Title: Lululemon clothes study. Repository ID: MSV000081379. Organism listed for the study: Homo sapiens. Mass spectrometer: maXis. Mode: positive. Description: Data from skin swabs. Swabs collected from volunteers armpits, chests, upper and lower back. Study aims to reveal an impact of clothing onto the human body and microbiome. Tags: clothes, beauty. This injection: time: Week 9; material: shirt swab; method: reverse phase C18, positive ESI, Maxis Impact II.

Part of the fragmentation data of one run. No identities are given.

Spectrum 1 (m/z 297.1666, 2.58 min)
99.045 6
115.037 5
117.043 8
119.048 13
133.045 19
137.024 9
140.955 7
141.087 7
145.053 6
149.058 16
165.049 7
173.063 7
181.062 6
181.087 6
187.078 7
191.072 9
191.106 16
199.026 4
199.107 7
203.073 6
203.109 8
221.119 8
224.171 11
227.104 7
241.068 9
245.120 20
246.122 7
251.105 7
263.137 10
263.182 15
264.055 7
279.041 7
283.862 4
295.098 7
295.323 6
297.168 100

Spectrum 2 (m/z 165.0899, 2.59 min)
131.971 64
138.059 96
149.132 100

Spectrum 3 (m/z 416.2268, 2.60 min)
95.049 14
95.069 16
104.113 15
105.029 10
108.057 13
123.114 11
133.049 13
147.058 13
154.058 10
163.052 12
168.074 10
178.063 12
181.124 14
183.048 11
184.073 17
196.986 15
202.107 16
203.095 11
204.109 13
211.093 10
216.126 16
219.007 12
221.134 11
225.156 12
228.121 10
250.087 15
257.108 13
268.155 12
282.173 11
305.132 12
315.138 10
364.135 16
373.047 11
400.195 11
406.707 14
416.229 100

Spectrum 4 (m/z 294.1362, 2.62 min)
99.047 59
99.075 37
112.090 27
115.039 76
123.122 43
124.107 53
125.028 49
133.053 55
142.096 31
145.034 55
170.123 35
175.078 63
175.983 100
176.986 35
179.066 45
185.077 41
186.115 75
189.004 53
189.092 43
202.106 55
203.100 35
215.084 49
216.125 65
226.979 84
236.186 47
245.045 63
248.125 67
249.146 35
251.138 53
254.137 41
255.084 53
275.185 43
277.125 33
283.067 49
294.138 39

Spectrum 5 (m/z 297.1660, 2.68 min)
85.063 16
93.075 23
100.081 23
111.082 24
121.056 27
125.101 22
137.099 16
143.059 13
143.097 18
151.074 28
155.105 16
156.109 19
163.075 19
167.035 21
170.055 18
177.065 14
179.106 16
183.104 14
189.127 18
191.082 16
203.072 18
209.078 16
212.081 16
223.096 34
237.117 21
239.093 15
263.165 20
278.093 16
279.076 25
279.144 18
280.166 14
280.199 14
281.143 17
281.170 18
295.168 19
297.164 100

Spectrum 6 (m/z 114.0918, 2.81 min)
92.245 11
114.092 100

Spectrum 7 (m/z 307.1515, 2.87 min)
105.035 12
110.070 9
115.078 11
129.055 10
146.997 13
153.093 9
158.999 10
163.113 11
167.071 9
173.094 8
181.055 12
191.140 10
198.130 9
204.140 11
209.153 11
219.004 8
229.163 7
249.110 11
250.113 11
257.076 12
258.054 8
261.044 9
261.077 11
263.162 8
270.075 8
270.147 9
273.967 9
277.061 11
286.069 15
288.075 11
290.171 12
291.148 16
292.029 9
299.047 9
305.104 8
307.152 100

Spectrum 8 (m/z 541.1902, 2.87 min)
180.088 12
181.049 100
183.056 11
209.078 11
230.053 13
231.136 12
241.116 13
261.100 11
273.111 11
278.017 14
283.090 13
283.115 12
283.150 36
294.146 11
297.169 12
307.118 18
309.051 13
309.079 14
311.268 13
313.143 13
314.029 11
314.144 14
321.059 13
323.149 24
325.052 14
325.096 26
326.099 13
327.096 14
328.072 12
332.158 11
340.190 13
343.101 24
362.123 12
366.041 15
431.272 12
455.164 13

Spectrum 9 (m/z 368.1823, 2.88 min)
86.067 14
99.045 12
99.080 14
114.099 16
124.072 22
133.085 17
155.110 13
163.981 11
171.064 14
181.014 11
181.051 13
189.004 12
191.077 11
191.144 12
201.011 11
208.920 16
211.097 18
218.129 46
219.131 25
231.096 14
236.139 100
236.262 13
237.025 15
237.143 17
288.102 15
293.112 13
295.124 15
306.100 17
331.192 14
338.100 12
349.167 12
349.201 24
350.202 12
351.218 24
359.109 17
368.181 31

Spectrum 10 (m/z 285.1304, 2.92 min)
82.072 21
95.086 15
97.065 16
99.043 22
102.091 18
105.066 21
109.064 19
119.051 18
122.103 19
123.113 14
126.067 14
134.107 17
136.082 14
151.035 18
161.097 25
165.123 15
167.035 14
167.104 15
168.818 21
169.090 22
179.104 15
181.051 17
188.055 14
193.082 19
199.081 23
203.131 16
225.137 18
249.146 33
251.130 15
257.034 16
257.104 17
266.136 20
266.201 19
267.161 30
283.157 26
285.131 100

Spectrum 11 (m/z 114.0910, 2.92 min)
92.672 26
114.090 100

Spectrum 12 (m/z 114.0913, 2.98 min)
113.068 10
113.096 14
114.092 100

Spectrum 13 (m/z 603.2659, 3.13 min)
162.074 38
173.058 40
205.083 51
209.046 38
211.171 49
215.140 47
227.087 43
241.040 43
255.103 41
264.084 46
265.105 49
265.140 46
267.161 40
274.089 40
279.117 54
283.157 44
286.154 40
299.113 63
305.135 43
307.152 71
335.166 56
342.140 40
348.022 49
356.168 44
361.120 43
389.121 41
399.191 40
415.121 49
415.163 100
419.170 41
449.686 63
473.166 43
525.179 43
569.164 40
600.376 47
601.282 44

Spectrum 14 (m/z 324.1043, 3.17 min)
97.069 45
99.043 74
107.051 40
111.040 55
113.060 94
144.047 38
147.094 43
149.100 42
151.045 42
163.066 55
169.095 47
179.111 70
181.046 100
183.105 62
189.125 45
191.135 40
197.068 47
199.090 43
215.139 43
221.045 42
229.045 53
247.031 53
248.103 42
249.111 40
258.079 53
271.136 49
273.091 45
288.216 40
289.072 60
290.140 45
291.352 49
306.215 58
307.152 49
318.732 47
322.165 55
324.103 87

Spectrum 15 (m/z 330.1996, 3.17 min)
113.061 64
114.082 73
125.061 57
127.114 62
147.002 54
149.061 66
151.029 71
151.074 93
155.103 54
160.110 61
163.039 70
167.081 55
179.103 57
179.130 59
180.136 68
184.119 68
189.103 54
193.064 54
193.122 68
211.079 68
218.162 54
239.108 57
254.083 59
265.117 54
276.121 62
277.181 55
287.129 100
293.153 57
295.165 73
310.088 73
311.085 52
311.204 52
312.154 52
313.141 57
313.168 59
315.106 84

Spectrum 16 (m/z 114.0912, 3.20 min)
113.061 18
114.094 100
114.250 12

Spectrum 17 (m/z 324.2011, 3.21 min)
109.074 17
113.060 100
114.063 72
124.092 17
141.096 15
155.034 14
167.105 16
168.105 13
173.149 21
175.152 18
176.149 17
181.089 25
183.099 19
196.076 20
204.138 18
207.096 15
212.101 26
217.110 14
225.090 14
225.153 20
245.137 21
248.147 13
257.073 17
258.153 14
263.121 16
268.057 19
281.117 18
282.113 16
282.990 18
289.176 16
303.101 21
305.094 18
307.056 14
307.129 17
307.176 80
308.177 16

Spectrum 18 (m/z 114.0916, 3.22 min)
114.091 100

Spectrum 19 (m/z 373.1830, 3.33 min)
83.051 18
119.086 12
123.107 15
139.067 11
149.055 18
151.043 11
173.055 11
179.077 13
180.142 15
185.042 19
196.871 12
212.981 15
219.084 15
253.186 14
255.078 11
255.126 15
261.130 16
266.160 11
269.036 20
273.105 12
275.173 12
281.111 14
287.136 12
303.070 11
303.198 12
313.095 19
317.182 16
321.102 13
327.167 16
336.966 18
340.221 15
345.161 14
355.395 14
363.099 15
371.138 11
373.183 100

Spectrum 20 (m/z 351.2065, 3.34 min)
99.050 21
99.079 37
101.061 40
108.078 23
114.061 32
115.063 25
167.077 29
177.087 24
179.101 34
180.982 26
181.022 33
191.113 30
193.120 26
195.132 23
196.120 23
201.088 22
209.081 29
211.024 34
245.111 25
251.102 25
251.131 19
255.116 30
257.140 32
271.180 16
275.133 23
307.192 22
315.156 23
318.069 30
320.150 24
331.103 35
333.172 20
334.211 56
339.116 18
341.113 63
349.169 29
349.208 100

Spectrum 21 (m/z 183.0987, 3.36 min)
94.073 17
99.075 5
109.028 11
123.080 13
123.118 16
137.097 13
137.134 13
143.057 12
148.122 13
156.138 18
161.092 15
161.158 12
164.076 12
165.090 12
165.113 15
178.989 14
179.109 12
183.098 100

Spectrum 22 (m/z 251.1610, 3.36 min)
99.008 12
105.031 10
121.098 8
153.093 7
165.129 11
169.002 2
169.109 7
175.104 11
190.041 7
193.059 12
193.109 10
194.087 12
197.120 11
198.998 6
217.160 9
227.055 6
229.094 12
234.143 10
234.942 7
235.134 16
249.143 8
251.161 100

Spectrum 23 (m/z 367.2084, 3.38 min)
123.078 5
153.090 6
163.110 7
165.044 5
169.126 6
171.080 5
183.102 6
193.128 5
197.050 5
203.140 6
207.073 6
207.102 6
209.052 5
209.118 5
215.017 6
216.087 6
234.240 7
239.124 5
245.098 6
249.143 7
251.126 67
254.115 6
265.143 5
267.160 5
285.145 5
293.132 7
309.161 10
310.179 6
333.131 6
349.198 7
350.176 5
351.219 5
365.148 5
365.194 12
365.317 6
367.206 100

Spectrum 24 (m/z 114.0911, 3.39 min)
96.079 13
114.091 100

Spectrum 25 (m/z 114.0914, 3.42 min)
113.089 13
114.067 10
114.090 100
114.152 6

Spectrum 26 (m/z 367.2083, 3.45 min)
95.085 9
109.072 12
151.082 6
179.109 8
181.087 9
183.083 9
184.071 7
191.108 8
196.095 7
199.107 8
203.138 8
211.134 7
222.083 8
222.122 8
231.121 8
231.148 7
241.074 6
251.118 6
265.105 6
267.174 9
285.202 12
294.133 7
307.147 8
309.174 8
331.190 8
331.215 8
336.185 9
339.053 8
344.103 10
349.171 7
349.203 8
349.298 7
365.132 9
365.193 48
365.280 9
367.208 100

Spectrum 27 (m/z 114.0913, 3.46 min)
114.091 100
114.124 21
114.172 3
114.357 3

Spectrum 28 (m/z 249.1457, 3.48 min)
113.057 8
115.072 10
133.115 11
134.045 4
145.089 13
179.058 13
191.108 11
191.943 13
196.059 12
203.157 18
211.085 7
216.108 12
230.014 9
230.141 12
233.154 11
245.117 10
249.147 100

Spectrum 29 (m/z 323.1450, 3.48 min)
95.036 14
95.086 21
96.056 17
109.064 12
121.102 16
137.094 15
141.054 11
144.045 16
148.081 16
153.118 11
157.104 14
158.094 11
165.090 12
169.023 14
177.097 12
179.045 15
179.109 12
185.083 19
191.110 12
203.089 12
207.099 13
208.052 15
208.966 13
243.110 11
259.146 14
288.204 12
293.000 14
305.150 12
306.156 16
307.154 14
307.183 18
308.251 15
313.172 15
317.206 16
321.170 21
323.147 100

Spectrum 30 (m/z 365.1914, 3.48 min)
97.099 23
107.087 23
115.072 26
127.075 21
143.104 27
150.099 29
159.084 21
161.082 21
181.151 27
183.102 23
195.137 24
214.979 23
217.055 22
217.119 26
227.124 23
229.109 27
231.140 23
235.092 27
243.157 30
249.093 25
253.142 23
281.168 25
282.150 30
307.175 28
319.174 24
331.190 23
339.145 23
345.679 28
347.169 23
349.201 40
356.142 27
357.685 23
363.148 22
363.193 28
363.217 41
365.194 100

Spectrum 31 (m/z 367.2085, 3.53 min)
99.050 15
109.024 12
136.073 15
139.081 11
151.114 11
157.104 11
166.059 15
167.103 12
182.055 15
183.102 17
194.943 11
195.070 16
198.125 14
207.108 12
213.112 11
222.068 17
229.061 19
232.149 13
233.093 13
246.160 11
249.118 14
249.162 12
263.186 14
267.113 11
274.077 17
285.095 12
291.122 12
291.149 12
303.032 17
311.114 25
333.184 12
349.194 21
365.151 12
365.194 37
365.250 12
367.210 100

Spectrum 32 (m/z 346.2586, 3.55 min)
113.060 21
113.098 26
115.072 24
125.095 17
137.039 19
137.095 19
153.064 22
154.123 19
155.107 36
160.136 20
162.095 21
169.086 21
172.105 20
183.100 22
184.103 19
189.100 24
193.987 19
194.087 23
197.106 18
197.134 28
211.128 29
230.102 22
232.156 22
235.150 19
237.152 17
244.840 19
249.187 17
301.084 19
303.154 20
309.819 21
310.177 19
311.220 52
319.139 19
330.194 19
331.096 20
346.262 100

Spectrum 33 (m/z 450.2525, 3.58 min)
95.088 85
99.041 73
112.096 70
127.101 90
181.046 75
183.032 78
191.069 70
192.061 85
204.106 80
209.152 100
211.174 83
227.034 78
227.127 75
239.103 68
247.063 70
251.119 75
256.084 70
262.946 68
266.966 73
267.141 68
276.128 80
288.149 80
297.078 80
306.101 70
311.135 83
312.151 83
323.060 73
343.069 88
351.177 73
356.176 78
374.248 70
413.304 70
417.200 78
424.312 78
435.260 85
436.332 100

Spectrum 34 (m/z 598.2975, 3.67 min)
105.070 12
125.130 14
166.064 13
175.038 12
175.070 11
181.050 19
184.072 100
209.110 12
213.111 12
246.059 11
249.127 15
263.052 16
282.133 13
283.151 12
289.188 16
308.180 12
313.161 12
317.085 14
330.204 11
355.169 11
356.157 12
367.219 16
369.180 17
373.039 13
373.172 14
383.200 11
399.151 13
406.241 13
415.168 17
446.150 12
516.502 12
531.229 12
551.262 12
595.345 29
596.341 12
598.299 67

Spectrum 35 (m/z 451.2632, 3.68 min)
95.084 15
131.058 15
139.043 18
155.105 12
174.073 12
176.083 13
177.094 11
187.093 12
192.116 12
207.084 13
221.072 12
223.164 15
226.026 12
227.128 16
229.126 12
233.153 11
249.106 23
249.146 14
250.105 12
283.157 12
285.145 12
291.107 19
295.189 12
305.094 14
310.151 12
326.135 12
336.191 12
352.191 12
364.211 15
378.164 14
398.245 13
403.092 12
431.224 23
434.209 12
449.247 22
451.265 100

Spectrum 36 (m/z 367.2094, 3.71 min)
88.039 13
98.976 13
99.045 14
107.095 12
109.066 15
113.061 21
122.915 13
131.074 15
140.065 13
143.071 13
147.111 14
165.090 14
173.105 13
198.091 14
207.079 15
207.103 14
209.124 19
219.069 20
231.133 13
231.178 13
240.110 13
249.193 14
251.105 15
253.097 13
268.171 13
281.134 13
334.212 14
339.277 16
347.235 17
348.106 32
348.227 14
351.172 14
353.104 28
365.129 29
365.195 18
367.209 100

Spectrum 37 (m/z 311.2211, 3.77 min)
95.049 48
95.084 48
106.075 45
107.087 100
109.095 50
112.090 44
121.063 59
121.107 47
127.080 55
135.994 42
137.094 41
151.114 53
155.109 45
159.118 58
169.126 52
177.097 47
187.109 45
189.100 41
189.132 62
191.138 50
193.156 50
202.168 50
207.042 45
211.172 59
212.171 44
222.808 44
232.012 59
233.169 45
257.115 44
271.108 41
275.202 59
277.214 44
291.057 45
292.898 58
293.180 52
293.215 91

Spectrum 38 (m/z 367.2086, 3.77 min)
95.079 19
99.045 13
113.057 15
115.057 13
127.083 14
131.090 16
137.062 28
143.112 19
145.051 14
163.106 18
175.060 18
177.110 19
183.102 16
193.136 16
208.017 18
215.137 16
223.135 13
231.142 16
233.151 14
237.085 18
267.153 17
268.165 17
286.118 15
302.183 16
307.126 14
309.178 16
313.243 16
317.100 13
324.191 20
331.186 13
333.262 13
347.191 21
347.246 15
365.203 17
365.229 25
367.207 100

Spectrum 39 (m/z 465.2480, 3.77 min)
125.097 21
147.038 22
163.037 18
165.080 19
167.069 22
171.096 22
174.070 19
183.105 19
189.114 18
225.001 20
237.114 24
245.139 36
246.147 20
251.086 20
252.126 24
261.131 19
269.029 21
279.128 20
283.098 19
287.099 29
309.169 26
315.195 21
319.192 24
321.170 21
341.180 19
349.163 18
350.154 18
356.150 18
367.201 22
393.143 44
421.220 24
431.213 23
445.202 33
447.216 19
463.231 40
465.244 100

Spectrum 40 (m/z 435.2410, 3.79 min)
93.068 45
99.041 50
132.933 42
163.108 35
173.060 47
175.115 55
183.096 50
195.106 45
199.096 55
206.975 37
214.104 40
227.125 35
239.099 39
253.125 39
265.101 35
279.134 47
282.069 40
285.165 37
309.254 40
329.202 42
335.140 45
340.069 53
341.087 45
367.170 45
371.111 52
382.215 53
399.255 40
401.210 71
403.120 44
412.191 47
416.992 40
417.183 42
417.253 39
418.270 35
419.246 58
433.253 100
